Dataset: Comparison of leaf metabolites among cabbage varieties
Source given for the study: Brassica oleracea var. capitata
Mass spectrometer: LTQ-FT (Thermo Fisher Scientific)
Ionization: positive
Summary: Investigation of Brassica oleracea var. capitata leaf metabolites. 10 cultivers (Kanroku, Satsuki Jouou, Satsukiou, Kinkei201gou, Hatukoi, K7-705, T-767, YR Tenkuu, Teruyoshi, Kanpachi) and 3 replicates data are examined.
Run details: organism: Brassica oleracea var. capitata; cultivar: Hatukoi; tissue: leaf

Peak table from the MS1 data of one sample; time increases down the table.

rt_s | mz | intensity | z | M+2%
2643 | 1147.761 | 1.3e4 | - | -
2643 | 1125.610 | 8.7e3 | - | -
2645 | 266.232 | 3.2e4 | - | -
2645 | 810.939 | 1.3e4 | - | -
2645 | 377.047 | 1.3e4 | - | -
2645 | 1102.617 | 1.1e4 | - | -
2647 | 574.491 | 2.9e4 | - | -
2647 | 712.487 | 1.8e4 | - | -
2647 | 198.185 | 1.2e4 | - | -
2647 | 954.646 | 1.0e4 | - | -
2647 | 688.489 | 1.0e4 | - | -
2647 | 767.486 | 9.8e3 | - | -
2650 | 711.482 | 2.3e4 | - | -
2650 | 782.570 | 1.5e4 | - | -
2650 | 726.495 | 1.2e4 | - | -
2650 | 464.131 | 1.1e4 | - | -
2651 | 811.903 | 7.6e3 | - | -
2653 | 308.000 | 2.8e4 | - | -
2653 | 493.117 | 1.9e4 | - | -
2653 | 730.529 | 1.5e4 | - | -
2653 | 379.046 | 1.4e4 | - | -
2653 | 709.497 | 1.3e4 | - | -
2653 | 224.185 | 1.0e4 | - | -
2653 | 1102.636 | 8.5e3 | - | -
2655 | 710.484 | 4.0e4 | - | -
2655 | 695.465 | 2.7e4 | - | -
2655 | 1124.723 | 2.0e4 | - | -
2655 | 1118.764 | 1.7e4 | - | -
2655 | 376.021 | 1.7e4 | - | -
2655 | 338.341 | 1.3e4 | - | -
2655 | 1123.534 | 8.2e3 | - | -
2655 | 724.509 | 7.7e3 | - | -
2657 | 699.496 | 2.0e4 | - | -
2659 | 381.035 | 4.4e4 | 1 | -
2659 | 959.570 | 1.9e4 | - | -
2659 | 613.459 | 1.8e4 | - | -
2659 | 610.307 | 8.5e3 | - | -
2661 | 308.000 | 3.6e4 | - | -
2661 | 775.496 | 1.6e4 | - | -
2661 | 775.521 | 1.5e4 | - | -
2661 | 249.206 | 1.4e4 | - | -
2663 | 596.475 | 1.4e4 | - | -
2663 | 1320.773 | 1.3e4 | - | -
2663 | 729.488 | 8.0e3 | - | -
2663 | 379.048 | 7.2e3 | - | -
2665 | 937.590 | 5.0e4 | 1 | 24
2665 | 956.622 | 3.2e4 | - | -
2665 | 673.480 | 1.8e4 | - | -
2665 | 718.547 | 1.2e4 | - | -
2665 | 1118.794 | 1.1e4 | - | -
2665 | 955.649 | 8.2e3 | - | -
2667 | 955.560 | 1.4e4 | - | -
2667 | 377.046 | 1.4e4 | - | -
2667 | 714.506 | 1.2e4 | - | -
2667 | 937.530 | 8.6e3 | - | -
2667 | 687.467 | 8.4e3 | - | -
2669 | 345.281 | 1.2e4 | - | -
2671 | 382.029 | 3.6e4 | - | -
2671 | 613.495 | 1.7e4 | - | -
2671 | 235.186 | 1.4e4 | - | -
2671 | 998.770 | 9.6e3 | - | -
2673 | 376.022 | 1.7e4 | - | -
2673 | 378.018 | 1.7e4 | - | -
2673 | 1101.632 | 1.6e4 | - | -
2673 | 1295.765 | 1.1e4 | - | -
2673 | 1119.770 | 1.1e4 | - | -
2673 | 685.427 | 1.0e4 | - | -
2673 | 728.504 | 7.3e3 | - | -
2675 | 954.558 | 2.7e4 | - | -
2675 | 1495.777 | 2.2e4 | - | -
2675 | 707.449 | 1.5e4 | - | -
2675 | 223.526 | 1.4e4 | - | -
2675 | 613.504 | 1.2e4 | - | -
2675 | 1101.614 | 1.2e4 | - | -
2675 | 613.471 | 1.0e4 | - | -
2675 | 957.624 | 9.6e3 | - | -
2677 | 1124.607 | 2.6e4 | - | -
2677 | 480.157 | 1.8e4 | - | -
2677 | 960.574 | 1.3e4 | - | -
2677 | 379.034 | 1.1e4 | - | -
2679 | 595.472 | 2.8e4 | - | -
2679 | 672.468 | 1.6e4 | - | -
2681 | 688.499 | 3.6e4 | - | -
2681 | 1219.781 | 1.4e4 | - | -
2681 | 236.177 | 1.0e4 | - | -
2681 | 730.530 | 8.5e3 | - | -
2683 | 810.455 | 1.0e4 | - | -
2685 | 708.436 | 1.5e4 | - | -
2685 | 600.507 | 1.4e4 | - | -
2685 | 342.732 | 1.1e4 | - | -
2685 | 1102.617 | 1.1e4 | - | -
2685 | 622.274 | 1.0e4 | - | -
2685 | 253.085 | 9.9e3 | - | -
2687 | 381.035 | 4.1e4 | - | -
2687 | 685.466 | 2.0e4 | - | -
2687 | 327.271 | 1.9e4 | - | -
2687 | 709.447 | 1.3e4 | - | -
2687 | 762.529 | 1.1e4 | - | -
2687 | 775.521 | 9.5e3 | - | -
2689 | 1105.667 | 1.2e4 | - | -
2689 | 1318.757 | 1.1e4 | - | -
2689 | 378.050 | 8.7e3 | - | -
2689 | 717.539 | 8.4e3 | - | -
2691 | 573.487 | 4.2e4 | - | -
2691 | 537.149 | 1.4e4 | - | -
2691 | 669.448 | 1.2e4 | - | -
2691 | 1139.572 | 1.2e4 | - | -
2691 | 686.499 | 1.1e4 | - | -
2691 | 724.508 | 9.0e3 | - | -
2693 | 687.466 | 7.3e3 | - | -
2695 | 493.117 | 2.0e4 | - | -
2695 | 376.021 | 1.5e4 | - | -
2695 | 1123.536 | 1.1e4 | - | -
2695 | 707.493 | 1.1e4 | - | -
2695 | 540.927 | 1.0e4 | - | -
2697 | 541.281 | 4.1e4 | - | -
2697 | 716.534 | 1.4e4 | - | -
2697 | 1060.512 | 1.1e4 | - | -
2697 | 612.208 | 1.1e4 | - | -
2699 | 463.130 | 2.7e4 | - | -
2699 | 1019.751 | 1.2e4 | - | -
2699 | 716.553 | 8.8e3 | - | -
2702 | 717.571 | 4.6e4 | - | -
2702 | 235.185 | 1.2e4 | - | -
2702 | 541.616 | 1.1e4 | - | -
2702 | 726.494 | 1.1e4 | - | -
2702 | 377.046 | 1.1e4 | - | -
2702 | 711.527 | 9.9e3 | - | -
2702 | 810.452 | 7.5e3 | 2 | -
2704 | 266.232 | 2.3e4 | - | -
2704 | 685.507 | 1.5e4 | - | -
2706 | 714.506 | 1.1e4 | - | -
2708 | 702.213 | 1.4e4 | - | -
2708 | 389.112 | 1.3e4 | - | -
2708 | 688.488 | 8.3e3 | - | -
2708 | 1120.654 | 7.9e3 | - | -
2708 | 742.537 | 7.5e3 | - | -
2710 | 253.086 | 1.3e4 | - | -
2710 | 378.018 | 1.1e4 | - | -
2710 | 728.488 | 9.5e3 | - | -
2712 | 575.503 | 2.0e4 | - | -
2712 | 746.506 | 1.4e4 | - | -
2712 | 726.327 | 9.2e3 | - | -
2714 | 327.271 | 2.4e4 | - | -
2716 | 708.484 | 1.2e4 | - | -
2716 | 810.459 | 8.4e3 | - | -
2716 | 236.177 | 8.1e3 | - | -
2718 | 810.939 | 1.0e4 | - | -
2720 | 724.456 | 1.2e4 | - | -
2720 | 1102.635 | 8.3e3 | - | -
2720 | 235.165 | 7.2e3 | - | -
2722 | 381.035 | 4.0e4 | - | -
2722 | 693.449 | 3.5e4 | - | -
2722 | 309.997 | 2.2e4 | - | -
2722 | 1142.658 | 1.3e4 | - | -
2722 | 696.468 | 1.2e4 | - | -
2722 | 1103.741 | 1.1e4 | - | -
2722 | 1140.579 | 9.8e3 | - | -
2722 | 224.186 | 9.0e3 | - | -
2724 | 382.029 | 3.4e4 | - | -
2724 | 308.000 | 2.8e4 | - | -
2724 | 713.513 | 1.4e4 | - | -
2724 | 345.282 | 1.4e4 | - | -
2724 | 1317.752 | 1.3e4 | - | -
2724 | 708.435 | 1.0e4 | - | -
2724 | 716.584 | 8.7e3 | - | -
2727 | 609.270 | 2.2e4 | - | -
2729 | 824.545 | 2.0e4 | - | -
2729 | 767.485 | 1.4e4 | - | -
2729 | 379.044 | 1.4e4 | - | -
2729 | 716.536 | 1.1e4 | - | -
2729 | 729.491 | 7.1e3 | - | -
2731 | 711.512 | 1.3e4 | - | -
2731 | 617.513 | 1.1e4 | - | -
2731 | 871.574 | 9.0e3 | - | -
2733 | 342.732 | 1.2e4 | - | -
2735 | 685.466 | 2.4e4 | - | -
2735 | 1146.754 | 1.5e4 | - | -
2735 | 540.593 | 8.9e3 | - | -
2735 | 729.447 | 8.6e3 | - | -
2735 | 641.380 | 7.0e3 | - | -
2739 | 597.488 | 2.1e4 | - | -
2739 | 249.206 | 1.4e4 | - | -
2739 | 707.449 | 1.3e4 | - | -
2739 | 733.478 | 1.0e4 | - | -
2741 | 376.021 | 2.2e4 | - | -
2741 | 1019.752 | 1.5e4 | 1 | -
2741 | 338.342 | 1.5e4 | - | -
2741 | 377.048 | 1.2e4 | - | -
2741 | 1125.610 | 1.0e4 | - | -
2741 | 686.499 | 8.0e3 | - | -
2743 | 308.000 | 3.3e4 | - | -
2743 | 266.232 | 2.3e4 | - | -
2743 | 1102.634 | 1.2e4 | - | -
2743 | 235.185 | 1.0e4 | - | -
2743 | 1118.794 | 9.4e3 | - | -
2743 | 1114.844 | 8.6e3 | - | -
2743 | 540.604 | 8.3e3 | - | -
2743 | 1124.395 | 7.8e3 | - | -
2743 | 540.956 | 7.5e3 | - | -
